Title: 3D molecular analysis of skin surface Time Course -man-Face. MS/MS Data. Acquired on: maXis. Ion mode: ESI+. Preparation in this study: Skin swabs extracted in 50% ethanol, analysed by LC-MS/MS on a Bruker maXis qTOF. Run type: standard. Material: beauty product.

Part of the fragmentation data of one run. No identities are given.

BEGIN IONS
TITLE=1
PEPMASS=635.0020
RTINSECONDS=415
633.3525 30
568.0961 40
526.8300 21
513.6878 34
452.1992 27
430.9113 72
365.1342 22
362.9301 100
360.8749 23
352.8944 37
235.0952 34
226.9480 35
161.0168 25
158.9624 31
END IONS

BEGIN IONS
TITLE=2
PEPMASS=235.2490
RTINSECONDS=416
215.1860 79
191.1449 77
177.1584 80
175.1496 75
167.1452 93
163.1502 91
161.1407 79
139.1062 80
135.1215 89
123.1129 86
122.1042 100
121.0997 89
119.0836 75
93.0703 75
END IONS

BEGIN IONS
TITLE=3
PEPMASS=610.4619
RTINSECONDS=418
608.3406 58
607.3549 52
587.8681 77
581.1362 69
474.9846 68
411.7857 62
354.3086 95
337.1760 51
336.9350 46
329.2397 68
324.1058 52
270.9756 51
226.9487 100
135.0037 52
END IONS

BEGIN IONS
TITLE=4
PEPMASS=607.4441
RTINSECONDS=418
605.2833 60
604.4371 65
571.8670 81
533.3193 67
531.7955 100
491.8507 98
490.8543 62
350.2359 77
338.1335 79
332.9455 100
326.2652 58
310.9126 65
252.1484 60
226.9529 96
END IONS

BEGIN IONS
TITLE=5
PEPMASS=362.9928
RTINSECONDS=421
361.1624 42
321.2017 38
320.1581 49
319.1589 26
303.2277 36
251.1639 30
226.9525 100
164.0878 42
158.9603 44
END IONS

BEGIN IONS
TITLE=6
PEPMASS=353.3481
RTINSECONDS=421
332.3070 36
331.3035 100
314.3166 55
313.2951 53
311.2353 58
311.1896 49
310.7127 41
293.1852 36
257.1821 56
226.2211 40
182.8635 62
161.0119 43
147.0853 53
123.0180 56
END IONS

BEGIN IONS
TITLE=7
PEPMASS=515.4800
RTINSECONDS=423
513.7418 19
513.1334 12
482.2985 15
453.2952 19
363.9380 24
362.9445 12
325.2599 10
287.1954 18
275.9680 9
270.1883 14
269.1866 100
267.1322 9
243.9382 18
155.0934 7
END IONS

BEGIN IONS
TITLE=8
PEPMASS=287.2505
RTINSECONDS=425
287.2519 13
285.2900 16
284.7128 32
270.1932 14
269.1853 100
249.1879 14
249.1376 16
247.2058 31
247.1200 16
220.9272 19
206.9651 26
END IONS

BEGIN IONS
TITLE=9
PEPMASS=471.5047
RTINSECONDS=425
258.1906 24
238.2189 25
237.2220 87
236.2224 31
236.2114 23
235.2059 100
226.9572 22
219.2136 22
217.1887 36
193.1937 24
123.1181 47
121.1045 23
109.1051 27
107.0848 40
END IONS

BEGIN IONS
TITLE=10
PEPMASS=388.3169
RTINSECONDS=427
385.2930 35
371.2751 76
369.8160 49
355.3570 30
350.3507 49
350.2502 66
333.2789 73
288.9366 52
272.9727 54
259.0255 82
243.0691 45
167.0382 49
149.1037 100
144.9820 51
END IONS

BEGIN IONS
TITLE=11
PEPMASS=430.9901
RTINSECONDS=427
429.3204 18
429.2094 22
428.2025 7
393.2866 15
365.1150 33
362.9370 20
355.3232 16
309.2415 7
309.1401 16
293.2120 20
265.1528 14
226.9511 100
196.0093 22
171.1139 19
END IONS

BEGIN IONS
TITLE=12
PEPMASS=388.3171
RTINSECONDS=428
386.2815 65
385.3986 55
380.7855 54
369.2885 64
350.1609 65
303.6951 73
262.1785 39
254.1733 46
224.1555 100
194.1149 55
188.1128 82
170.9553 59
149.0211 66
143.1320 53
END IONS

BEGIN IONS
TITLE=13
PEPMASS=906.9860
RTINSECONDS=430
900.4618 50
811.2238 35
769.6136 43
750.9843 34
702.8771 38
500.9074 30
468.8789 31
443.2311 35
425.3184 34
323.2221 29
284.9175 31
244.8866 33
226.9501 100
173.1154 51
END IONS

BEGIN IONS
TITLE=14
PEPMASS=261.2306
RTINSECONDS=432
259.2072 62
259.1974 34
259.1679 100
249.9231 61
233.1200 41
218.7774 28
194.1536 62
188.9839 38
173.0551 46
160.1195 51
143.9827 55
136.9633 57
123.0421 42
END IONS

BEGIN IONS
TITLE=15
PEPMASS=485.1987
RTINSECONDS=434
483.3212 53
483.2556 58
476.4633 35
474.6503 100
470.0424 65
465.3754 61
442.3062 31
336.0188 32
307.1501 53
292.7356 74
253.8595 66
249.1514 63
247.2077 60
153.1010 58
END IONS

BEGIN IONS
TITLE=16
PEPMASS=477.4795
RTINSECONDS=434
475.3915 49
475.3286 39
475.2706 47
355.0760 43
342.9411 40
243.9537 58
240.1970 43
239.2024 100
221.1885 60
220.7885 51
203.1758 41
135.1098 39
123.8553 46
107.0872 41
END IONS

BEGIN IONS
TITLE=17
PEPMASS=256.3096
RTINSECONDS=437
235.0737 42
234.0594 38
203.1771 65
139.1084 77
121.1061 100
120.9814 88
END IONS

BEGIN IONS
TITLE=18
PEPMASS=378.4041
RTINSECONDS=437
376.2984 100
374.3623 40
297.1349 75
293.1236 79
226.9483 79
195.1248 62
END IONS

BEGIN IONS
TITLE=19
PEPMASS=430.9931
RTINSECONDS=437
429.3275 54
429.2816 24
424.8549 22
410.8815 37
407.2570 27
362.9331 45
295.1873 28
249.1471 25
231.0990 40
228.9603 24
227.9532 22
226.9493 100
95.9218 34
90.9715 24
END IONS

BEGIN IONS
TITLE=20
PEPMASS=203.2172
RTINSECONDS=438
188.0499 60
182.9627 96
178.9814 62
161.1378 96
160.1220 92
149.1036 47
147.1177 98
133.0990 100
121.0973 64
75.9682 13
END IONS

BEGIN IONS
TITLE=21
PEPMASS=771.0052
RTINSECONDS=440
758.7985 35
744.9028 38
702.8785 36
702.3355 35
634.8848 34
603.2974 36
498.9074 35
494.8274 36
430.9158 100
362.9242 31
310.8981 47
301.2115 31
227.9712 38
226.9485 47
END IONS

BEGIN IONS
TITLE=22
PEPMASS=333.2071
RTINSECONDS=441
333.2028 47
331.1836 54
316.1065 100
295.7891 27
270.1181 71
239.2362 44
200.8985 54
139.0357 46
123.1193 61
121.8931 8
98.0529 70
86.8783 8
END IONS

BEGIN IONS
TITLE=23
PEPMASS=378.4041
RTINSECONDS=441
376.1925 52
375.0091 50
335.1479 54
332.2921 56
324.7506 48
309.2241 78
308.2284 85
266.1610 46
243.0722 91
233.1413 63
216.1291 83
145.9464 85
101.9992 100
END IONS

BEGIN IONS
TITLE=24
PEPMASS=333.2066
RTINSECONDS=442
331.2101 89
331.1857 81
320.1717 43
314.2772 62
313.1710 96
293.2085 68
293.1846 83
240.2369 83
195.9229 42
194.9442 28
193.8266 60
131.0874 70
109.0988 100
107.0724 45
END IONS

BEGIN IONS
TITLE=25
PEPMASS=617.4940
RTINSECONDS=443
614.8909 30
599.1760 25
383.2654 31
379.3466 29
361.2336 23
358.7957 24
337.1058 24
335.1418 27
333.1396 100
303.2513 23
302.8427 33
263.1217 26
146.1698 36
90.0725 31
END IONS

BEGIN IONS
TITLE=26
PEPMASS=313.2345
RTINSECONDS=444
311.2558 20
311.1633 100
310.9541 17
310.2145 16
285.0952 26
215.9711 16
214.2296 20
203.9744 16
161.0975 23
146.0761 21
135.0440 18
132.0822 21
115.0593 22
105.0638 16
END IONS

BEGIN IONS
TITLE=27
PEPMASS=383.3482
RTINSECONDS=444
381.2939 56
381.1970 60
380.3274 56
363.1906 49
338.1918 72
322.9966 91
305.2983 63
264.0527 9
250.1872 68
201.2227 11
174.8940 84
140.9630 100
END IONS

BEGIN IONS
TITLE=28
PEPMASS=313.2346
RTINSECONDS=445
311.3120 11
311.2629 15
311.2349 11
311.1667 100
293.1474 16
237.0845 18
201.0507 16
191.1969 16
161.1010 28
146.0728 28
136.0500 10
135.0412 19
109.0636 12
107.9696 14
END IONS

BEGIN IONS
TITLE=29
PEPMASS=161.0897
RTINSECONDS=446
134.0668 45
133.0630 100
118.0450 38
117.9640 37
117.0348 8
102.8910 37
102.0454 40
END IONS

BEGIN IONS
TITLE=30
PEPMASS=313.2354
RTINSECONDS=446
311.2277 16
311.1636 100
310.2426 10
310.2180 11
296.2578 13
276.0208 14
273.1140 12
257.1849 12
199.0141 16
175.0335 14
162.0987 13
161.1000 18
135.0471 13
127.0340 11
END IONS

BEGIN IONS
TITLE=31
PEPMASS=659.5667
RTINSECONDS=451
411.8661 10
379.9053 10
377.2312 12
376.2092 13
375.2477 11
375.2139 28
308.2261 17
307.2264 100
240.9252 11
233.1992 10
226.8706 9
216.9253 10
182.8930 14
102.1138 11
END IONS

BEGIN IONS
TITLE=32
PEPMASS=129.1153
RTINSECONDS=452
124.1566 100
118.9403 56
END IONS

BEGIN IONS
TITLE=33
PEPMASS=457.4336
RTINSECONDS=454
455.3322 59
452.1102 32
450.8255 73
424.1705 100
380.2461 100
369.1814 95
344.9070 57
307.2302 75
259.1631 91
184.8887 93
158.9639 82
153.0517 61
145.9632 14
END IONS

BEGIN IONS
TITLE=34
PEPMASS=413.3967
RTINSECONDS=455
411.3371 89
409.3750 50
393.8587 84
376.3120 45
371.1712 68
369.1928 73
340.8631 61
294.9276 50
229.0776 50
212.8724 55
153.0542 100
END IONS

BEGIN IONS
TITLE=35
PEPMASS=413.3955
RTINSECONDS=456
411.2848 61
377.0649 22
376.3160 71
372.1874 100
372.1567 84
321.9110 69
233.1383 78
226.9543 59
END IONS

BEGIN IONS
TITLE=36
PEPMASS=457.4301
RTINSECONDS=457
439.2912 96
415.2593 100
324.9909 77
323.8624 89
230.9297 23
218.1983 36
END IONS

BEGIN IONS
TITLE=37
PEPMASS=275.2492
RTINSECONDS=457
259.1248 84
255.1445 65
219.9175 37
188.9074 100
169.0855 86
165.8348 67
END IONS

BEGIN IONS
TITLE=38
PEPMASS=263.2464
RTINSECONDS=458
261.1843 100
261.1490 39
261.1039 63
219.8555 53
190.9828 69
146.0738 100
77.9451 100
END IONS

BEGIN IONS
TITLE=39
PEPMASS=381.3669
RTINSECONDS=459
366.2862 77
361.1881 14
311.1328 60
246.9136 79
229.0052 100
211.2445 32
135.9363 42
97.0999 79
END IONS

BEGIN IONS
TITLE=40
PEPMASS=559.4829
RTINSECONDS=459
555.8395 94
443.2767 59
431.9185 63
431.2409 59
420.8791 78
420.2265 69
362.9366 76
352.8924 76
307.2242 80
279.1288 100
271.0601 80
245.1198 90
223.0934 88
138.0243 76
END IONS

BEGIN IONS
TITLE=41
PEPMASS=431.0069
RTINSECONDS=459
429.3719 15
429.1659 25
428.7333 21
428.3710 19
428.3134 28
414.3678 15
316.1204 24
294.9377 16
292.9395 18
245.1572 27
226.9534 100
166.8762 26
158.9570 24
116.8863 18
END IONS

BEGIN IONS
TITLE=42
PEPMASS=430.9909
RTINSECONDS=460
429.0751 29
428.2927 18
394.7390 5
362.9289 14
308.2137 32
293.0892 28
226.9524 100
218.7949 25
216.9336 17
END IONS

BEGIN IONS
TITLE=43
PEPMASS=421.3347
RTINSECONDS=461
419.2769 23
354.9106 17
354.2627 29
321.8072 36
307.2264 100
288.9246 38
254.8933 8
187.0583 44
171.1424 34
END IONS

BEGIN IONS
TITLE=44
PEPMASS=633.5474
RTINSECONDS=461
614.1068 31
499.9120 38
498.8980 28
430.9118 44
364.9208 32
362.9227 100
351.2444 32
342.8559 28
338.9486 35
291.2330 33
264.1398 35
263.1258 38
226.9574 44
90.9770 47
END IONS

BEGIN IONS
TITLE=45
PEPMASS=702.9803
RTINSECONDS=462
701.4350 41
700.3542 30
660.4114 48
659.2670 41
638.2843 36
500.9023 35
431.8399 32
430.9126 100
388.3203 41
362.9207 37
287.1877 29
226.9514 32
158.9647 38
156.9864 36
END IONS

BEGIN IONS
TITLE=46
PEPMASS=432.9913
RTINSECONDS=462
431.2284 28
431.1623 10
401.2343 26
299.1986 16
299.1058 32
275.1984 27
228.9552 41
227.9529 29
226.9840 32
226.9483 100
173.9981 25
162.1391 14
158.9688 31
157.0063 32
END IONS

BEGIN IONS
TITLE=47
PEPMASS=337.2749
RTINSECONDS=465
335.2607 24
335.2342 100
335.2081 44
330.3844 50
321.3116 46
299.1541 46
299.1128 48
224.1821 46
208.9268 6
173.8960 29
171.9657 42
END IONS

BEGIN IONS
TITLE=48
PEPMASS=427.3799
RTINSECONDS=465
425.2957 20
424.3015 9
409.3990 11
391.1751 7
385.2383 7
385.1836 11
332.2122 19
317.2283 21
310.1550 14
276.1728 6
226.9511 100
123.1148 20
END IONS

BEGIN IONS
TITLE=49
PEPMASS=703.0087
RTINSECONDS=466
687.8521 45
660.3044 37
659.3235 48
638.9431 58
638.8124 41
637.3712 35
566.8873 100
431.9146 51
430.9123 56
388.8498 35
387.1965 40
361.2525 53
249.8885 58
230.9265 50
END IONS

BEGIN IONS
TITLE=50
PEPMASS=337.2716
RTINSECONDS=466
335.2533 85
335.2044 100
308.3606 71
305.1315 75
237.1396 71
179.9433 10
164.8910 69
END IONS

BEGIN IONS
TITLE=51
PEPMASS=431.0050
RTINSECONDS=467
429.3099 33
428.2942 18
408.3008 21
391.1119 13
362.9273 23
322.9106 32
294.9478 13
226.9526 100
224.9569 15
217.1915 19
181.0815 26
181.0601 22
158.9687 27
133.8526 18
END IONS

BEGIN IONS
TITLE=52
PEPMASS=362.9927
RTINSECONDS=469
361.2976 30
361.2259 28
360.2285 45
307.2298 30
287.0697 47
278.7699 35
249.1437 54
226.9488 100
220.8650 42
158.9640 46
END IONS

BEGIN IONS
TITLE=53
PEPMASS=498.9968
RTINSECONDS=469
497.3873 24
497.3518 12
497.2454 21
497.1966 12
464.2641 17
463.0264 18
430.9176 25
362.9283 30
360.9877 18
320.2605 17
301.2525 25
226.9509 100
90.9770 24
90.0310 11
END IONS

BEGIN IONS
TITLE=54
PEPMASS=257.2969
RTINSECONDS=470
255.0679 74
221.1163 50
217.8896 74
214.1247 100
213.1102 72
203.1821 78
199.1205 82
189.0548 74
178.9919 78
163.1486 88
151.1016 88
120.9834 70
120.0031 70
111.0791 76
END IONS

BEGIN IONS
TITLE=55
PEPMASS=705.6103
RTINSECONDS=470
703.4946 85
702.5296 73
504.1659 65
498.9055 65
437.1838 71
432.9233 93
430.9155 100
399.2090 82
337.0983 95
321.2543 75
314.2030 87
301.1973 67
230.9324 71
227.9589 76
END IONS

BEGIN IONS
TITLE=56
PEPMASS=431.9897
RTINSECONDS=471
430.2784 32
429.1863 16
405.3522 16
395.2212 19
393.3019 12
390.9978 14
362.9667 13
362.9364 16
304.7770 10
285.0648 11
229.7672 20
227.9575 20
226.9501 100
90.9751 15
END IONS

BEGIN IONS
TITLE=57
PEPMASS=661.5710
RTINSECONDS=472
659.2925 66
628.8974 57
615.4384 88
495.2694 74
430.9067 71
417.0725 52
385.2302 100
384.3836 57
320.8553 55
298.9211 84
266.1802 52
250.1714 55
184.8858 90
182.8926 69
END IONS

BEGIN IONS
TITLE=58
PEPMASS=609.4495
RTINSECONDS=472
606.8976 88
566.8918 82
475.9419 100
456.8374 88
404.9160 72
366.1377 56
355.6567 12
330.1308 10
270.9848 68
269.1087 68
226.9541 60
158.9713 78
END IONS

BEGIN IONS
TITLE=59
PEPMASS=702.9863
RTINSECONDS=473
701.4166 27
692.4238 43
659.2877 30
568.8875 36
566.8932 32
503.8492 31
498.9056 59
430.9181 100
322.2677 32
305.1627 38
209.8909 28
184.0673 28
159.9709 44
158.9620 99
END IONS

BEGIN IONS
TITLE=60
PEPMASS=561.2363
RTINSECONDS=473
559.3837 64
559.1335 100
552.1293 35
508.3414 36
503.3849 29
492.2555 37
487.2904 31
359.7495 31
356.9102 35
337.0984 49
328.2652 32
324.2775 37
226.9601 45
199.8988 46
END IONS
